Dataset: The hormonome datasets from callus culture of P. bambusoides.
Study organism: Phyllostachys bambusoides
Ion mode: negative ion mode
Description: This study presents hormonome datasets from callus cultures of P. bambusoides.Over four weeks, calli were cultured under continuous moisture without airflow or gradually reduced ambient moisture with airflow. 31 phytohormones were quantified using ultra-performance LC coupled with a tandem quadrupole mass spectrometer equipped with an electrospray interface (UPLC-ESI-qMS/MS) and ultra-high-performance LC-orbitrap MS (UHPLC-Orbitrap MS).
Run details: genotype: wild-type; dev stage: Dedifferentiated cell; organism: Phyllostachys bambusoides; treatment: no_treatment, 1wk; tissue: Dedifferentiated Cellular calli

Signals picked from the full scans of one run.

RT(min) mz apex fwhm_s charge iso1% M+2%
14.11 262.935 2.0e3 13 - - -
14.12 263.140 1.4e3 5 - - -
14.15 263.035 1.5e3 9 - - -
14.20 269.249 1.3e3 3 - - -
14.21 263.041 1.3e3 3 - - -
14.22 263.056 2.1e3 11 - - -
14.25 269.006 1.4e3 3 - - -
14.27 269.176 2.3e5 6 - - -
14.31 263.177 2.5e3 5 - - -
14.32 263.113 2.7e3 21 - - -
14.33 263.104 1.2e4 6 - - -
14.36 269.017 2.2e3 4 - - -
14.40 263.068 1.4e3 5 - - -
14.40 269.082 1.8e3 5 - - -
14.45 269.129 1.9e3 3 - - -
14.45 263.006 2.5e4 5 - - -
14.47 268.999 2.4e3 8 - - -
14.49 263.056 2.1e3 5 - - -
14.53 209.155 1.2e3 2 - - -
14.56 214.153 1.5e3 4 - - -
14.57 214.181 8.8e2 3 - - -
14.59 208.985 1.8e3 16 - - -
14.62 209.057 1.5e3 18 - - -
14.63 214.117 1.1e5 5 - - -
14.66 209.077 2.9e3 5 - - -
14.68 209.013 1.5e3 6 - - -
14.71 214.145 1.2e6 6 - - -
14.76 209.067 1.2e4 149 - - -
14.78 209.005 6.8e3 149 - - -
14.78 209.021 9.6e2 3 - - -
14.80 213.952 9.9e2 4 - - -
14.85 209.057 1.6e3 4 - - -
14.87 214.063 1.5e3 4 - - -
14.89 209.094 6.7e3 97 - - -
14.92 209.101 4.2e4 6 - - -
14.94 214.109 1.2e4 8 - - -
14.96 209.013 1.0e3 3 - - -
15.02 209.013 1.2e3 3 - - -
15.06 214.039 1.2e3 4 - - -
15.11 214.003 1.7e3 29 - - -
15.12 209.082 2.9e4 9 - - -
15.12 214.072 1.0e3 2 - - -
15.12 213.952 7.4e2 2 - - -
15.14 209.013 1.1e3 7 - - -
15.14 209.101 1.0e3 6 - - -
15.18 214.117 5.6e4 5 - - -
15.20 214.149 6.6e5 5 - - -
15.24 209.119 2.3e4 8 - - -
15.25 214.088 9.9e2 5 - - -
15.31 209.101 8.1e2 2 - - -
15.34 214.080 7.7e2 2 - - -
15.34 209.155 1.6e3 2 - - -
15.35 209.013 1.5e3 12 - - -
15.38 209.155 1.4e3 4 - - -
15.41 214.109 1.7e3 9 - - -
15.41 214.091 1.5e3 5 - - -
15.44 214.150 1.8e4 6 - - -
15.45 209.057 1.5e3 15 - - -
15.49 209.155 1.5e3 4 - - -
15.50 214.081 9.3e2 2 - - -
15.51 214.072 1.1e3 7 - - -
15.56 209.155 1.1e3 2 - - -
15.57 209.009 3.1e3 47 - - -
15.59 214.109 1.4e3 10 - - -
15.61 209.155 1.2e3 4 - - -
15.61 209.058 9.9e2 5 - - -
15.62 214.036 1.1e3 3 - - -
15.63 214.072 7.9e2 4 - - -
15.69 214.154 1.7e3 4 - - -
15.75 209.101 9.1e2 3 - - -
15.78 209.013 2.0e3 3 - - -
15.79 214.003 1.8e3 29 - - -
15.79 214.063 1.5e3 6 - - -
15.79 214.150 1.1e3 4 - - -
15.83 209.057 1.4e3 7 - - -
15.84 213.952 1.1e3 3 - - -
15.89 214.153 1.4e3 8 - - -
15.91 214.072 1.1e3 2 - - -
15.91 214.080 9.2e2 3 - - -
15.94 209.101 5.0e4 7 - - -
15.96 214.080 6.5e2 3 - - -
15.97 209.155 9.1e2 4 - - -
15.99 214.072 7.8e2 3 - - -
16.00 214.063 1.1e3 3 - - -
16.01 209.119 2.0e4 18 - - -
16.01 214.003 1.8e3 5 - - -
16.12 209.072 2.9e3 6 - - -
16.15 214.109 2.0e3 16 - - -
16.15 214.072 1.2e3 6 - - -
16.15 214.080 7.9e2 2 - - -
16.15 209.082 3.4e5 6 - - -
16.15 209.101 1.0e5 6 - - -
16.17 214.088 8.2e2 3 - - -
16.22 213.952 9.0e2 2 - - -
16.23 209.013 1.4e3 2 - - -
16.25 214.153 2.4e3 9 - - -
16.27 209.155 1.2e3 6 - - -
16.28 214.109 1.4e3 9 - - -
16.31 209.013 1.4e3 3 - - -
16.32 214.003 2.3e3 5 - - -
